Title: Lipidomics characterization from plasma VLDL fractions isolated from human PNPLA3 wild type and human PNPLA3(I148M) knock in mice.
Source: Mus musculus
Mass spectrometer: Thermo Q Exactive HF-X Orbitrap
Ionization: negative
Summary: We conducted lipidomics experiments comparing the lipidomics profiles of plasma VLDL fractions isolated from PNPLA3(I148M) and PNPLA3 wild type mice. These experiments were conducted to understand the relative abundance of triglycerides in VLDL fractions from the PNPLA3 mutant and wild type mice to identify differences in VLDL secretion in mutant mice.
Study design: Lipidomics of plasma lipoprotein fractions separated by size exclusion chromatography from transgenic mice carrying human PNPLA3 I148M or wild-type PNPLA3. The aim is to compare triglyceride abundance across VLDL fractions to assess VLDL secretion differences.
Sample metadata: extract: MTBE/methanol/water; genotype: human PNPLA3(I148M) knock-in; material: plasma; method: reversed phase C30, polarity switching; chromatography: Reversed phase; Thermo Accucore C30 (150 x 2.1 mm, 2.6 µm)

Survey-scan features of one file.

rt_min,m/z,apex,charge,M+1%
5.07,588.901,4.5e5,-,-
5.07,516.919,4.4e5,1,19
5.08,620.865,6.5e5,1,21
5.08,584.907,4.7e5,-,-
5.08,604.852,4.6e5,1,17
5.08,574.885,4.1e5,-,-
5.11,480.310,2.1e6,1,22
5.17,249.045,6.5e5,-,-
5.19,249.042,5.4e5,-,-
5.34,249.049,4.9e5,-,-
5.47,249.045,6.5e5,-,-
5.56,248.898,5.8e5,-,-
5.64,249.050,4.3e5,-,-
5.77,248.900,6.6e5,-,-
5.81,249.047,6.2e5,-,-
5.93,248.902,6.7e5,-,-
6.02,582.379,6.7e5,1,34
6.05,248.898,4.0e5,-,-
6.12,248.901,6.7e5,-,-
6.49,249.044,7.1e5,-,-
6.49,248.897,5.4e5,-,-
6.50,516.919,1.0e6,-,-
6.52,504.901,1.3e6,-,-
6.52,518.916,1.2e6,1,15
6.52,502.904,1.1e6,1,18
6.52,552.877,1.1e6,1,19
6.52,470.939,8.2e5,-,-
6.52,550.881,7.7e5,-,-
6.52,540.858,5.9e5,1,22
6.52,500.907,4.8e5,1,14
6.52,556.871,4.5e5,-,-
6.52,568.893,4.3e5,-,-
6.52,293.176,4.1e5,1,18
6.52,586.839,4.0e5,-,-
6.54,231.932,8.6e5,-,-
6.54,572.888,7.6e5,-,-
6.54,210.884,7.4e5,-,-
6.54,212.882,4.6e5,-,-
6.55,618.868,6.1e5,-,-
6.55,608.847,4.7e5,-,-
6.55,654.826,4.5e5,1,24
6.61,606.849,5.9e5,-,-
6.63,574.885,5.1e5,-,-
6.64,570.891,7.5e5,-,-
6.64,588.901,5.1e5,-,-
6.64,538.927,4.2e5,-,-
6.66,538.861,7.8e5,-,-
6.66,468.942,7.7e5,1,16
6.66,506.897,7.0e5,1,18
6.66,536.864,6.3e5,1,11
6.66,536.929,4.3e5,-,-
6.67,813.600,1.5e6,1,55
6.67,426.968,9.4e5,1,8
6.67,520.913,7.1e5,-,-
6.67,482.958,6.7e5,1,19
6.67,281.249,5.4e5,-,-
6.67,280.940,4.6e5,-,-
6.67,472.936,4.4e5,1,18
6.69,620.865,7.5e5,-,-
6.69,584.907,6.6e5,-,-
6.69,604.852,5.2e5,-,-
6.70,586.904,7.8e5,-,-
6.70,622.862,5.6e5,-,-
6.91,248.902,8.1e5,-,-
7.01,596.395,9.5e5,1,31
7.01,249.046,8.1e5,-,-
7.08,248.905,5.8e5,-,-
7.11,248.954,4.4e5,-,-
7.14,248.901,8.3e5,-,-
7.17,249.050,5.9e5,-,-
7.20,465.305,1.5e7,1,30
7.22,249.042,5.1e5,-,-
7.33,745.612,1.6e6,1,53
7.35,725.643,4.8e5,-,-
7.36,248.897,6.6e5,-,-
7.39,249.046,8.8e5,-,-
7.51,249.042,5.7e5,-,-
7.69,248.900,8.2e5,-,-
7.69,248.954,4.3e5,-,-
7.70,479.321,7.2e5,1,35
8.04,248.902,8.4e5,-,-
8.10,248.954,4.8e5,-,-
8.12,248.898,5.4e5,-,-
8.15,248.905,6.0e5,-,-
8.17,248.900,7.6e5,-,-
8.23,493.337,4.7e5,1,32
8.38,813.600,8.2e5,1,50
8.38,426.968,7.6e5,1,10
8.38,504.900,4.1e5,1,19
8.48,249.050,6.0e5,-,-
8.54,350.868,4.6e5,-,-
8.65,248.905,6.2e5,-,-
8.66,248.901,8.3e5,-,-
8.69,762.537,8.1e5,1,63
8.71,249.046,7.6e5,-,-
8.71,248.898,5.7e5,-,-
8.71,248.954,4.4e5,-,-
8.78,248.900,7.9e5,-,-
8.81,736.521,6.4e6,1,47
8.93,249.041,4.1e5,-,-
8.96,248.954,4.0e5,-,-
9.15,248.901,8.4e5,-,-
9.18,249.042,5.0e5,-,-
9.23,249.045,8.4e5,-,-
9.24,249.050,6.2e5,-,-
9.27,248.954,4.2e5,-,-
9.33,248.897,5.6e5,-,-
9.74,248.905,5.7e5,-,-
9.76,248.958,1.0e6,-,-
9.76,248.901,8.3e5,-,-
9.77,249.042,6.7e5,-,-
9.79,248.897,4.3e5,-,-
9.90,249.050,5.5e5,-,-
10.10,249.046,8.3e5,-,-
10.16,248.954,4.3e5,-,-
10.30,248.902,8.4e5,-,-
10.33,249.042,6.0e5,-,-
10.45,824.547,5.2e5,1,47
10.51,249.048,6.9e5,-,-
10.52,764.553,1.0e6,1,55
10.57,235.926,4.2e6,1,5
10.57,346.872,2.8e6,-,-
10.57,745.552,2.5e6,1,44
10.57,348.870,2.1e6,-,-
10.57,231.932,1.4e6,-,-
10.57,848.547,1.0e6,1,50
10.57,560.876,6.6e5,-,-
10.57,358.899,5.4e5,-,-
10.57,225.897,4.2e5,-,-
10.58,898.563,5.2e5,1,65
10.64,249.045,7.6e5,-,-
10.67,248.899,7.9e5,-,-
10.82,248.904,7.7e5,-,-
10.92,248.993,5.4e5,-,-
10.95,874.563,1.8e6,1,58
10.95,824.547,1.0e6,1,60
11.01,774.531,4.9e5,1,41
11.05,249.046,8.3e5,-,-
11.07,881.521,6.3e5,1,50
11.18,800.547,4.2e6,1,52
11.20,733.552,9.5e5,1,42
11.24,279.087,6.6e5,-,-
11.32,850.562,4.1e6,1,57
11.32,249.050,5.2e5,-,-
11.38,248.897,5.4e5,-,-
11.39,249.046,8.6e5,-,-
11.41,560.877,5.9e5,-,-
11.41,230.047,5.1e5,-,-
11.44,248.904,7.0e5,-,-
11.45,857.521,7.2e6,1,52
11.50,824.547,1.6e6,1,51
11.50,383.080,4.1e5,-,-
11.53,312.043,6.4e5,-,-
11.56,229.044,6.9e6,-,-
11.56,826.563,5.4e6,1,48
11.56,883.536,4.5e6,1,53
11.56,226.979,8.1e5,-,-
11.56,560.876,6.1e5,-,-
11.63,833.521,2.6e6,1,48
11.63,248.898,6.8e5,-,-
11.70,249.044,8.6e5,-,-
11.75,859.536,1.4e6,1,53
11.84,249.050,5.5e5,-,-
11.87,883.536,5.6e5,1,50
11.90,788.547,9.3e5,1,45
11.93,346.872,2.5e6,-,-
11.93,356.901,9.3e5,-,-
11.93,560.876,6.9e5,-,-
11.94,800.547,2.0e6,1,51
11.97,348.870,2.2e6,-,-
11.97,358.899,5.2e5,-,-
11.98,828.565,1.2e6,1,57
11.98,249.046,8.4e5,-,-
11.98,248.905,7.0e5,-,-
12.04,814.562,4.4e5,-,-
12.06,248.902,7.3e5,-,-
12.06,859.536,4.5e5,1,43
12.07,815.560,4.1e5,-,-
12.09,747.568,1.1e7,1,47
12.10,709.648,2.2e6,1,51
12.10,918.550,1.8e6,1,55
12.10,790.540,4.5e5,-,-
12.11,729.617,5.4e6,1,52
12.13,850.563,7.4e7,1,53
12.13,212.640,7.2e5,2,16
12.13,212.647,4.6e5,2,19
12.14,725.643,5.9e5,1,60
12.20,484.955,4.4e5,-,-
12.22,470.939,6.3e5,-,-
12.23,876.578,7.0e6,1,55
12.23,502.903,8.9e5,-,-
12.23,516.919,8.3e5,1,21
12.23,506.897,6.4e5,-,-
12.23,468.942,6.1e5,-,-
12.23,536.864,5.0e5,-,-
12.23,540.859,4.9e5,1,20
12.23,482.958,4.2e5,-,-
12.24,248.899,7.4e5,-,-
12.24,293.176,7.0e5,-,-
12.26,782.640,4.2e6,1,44
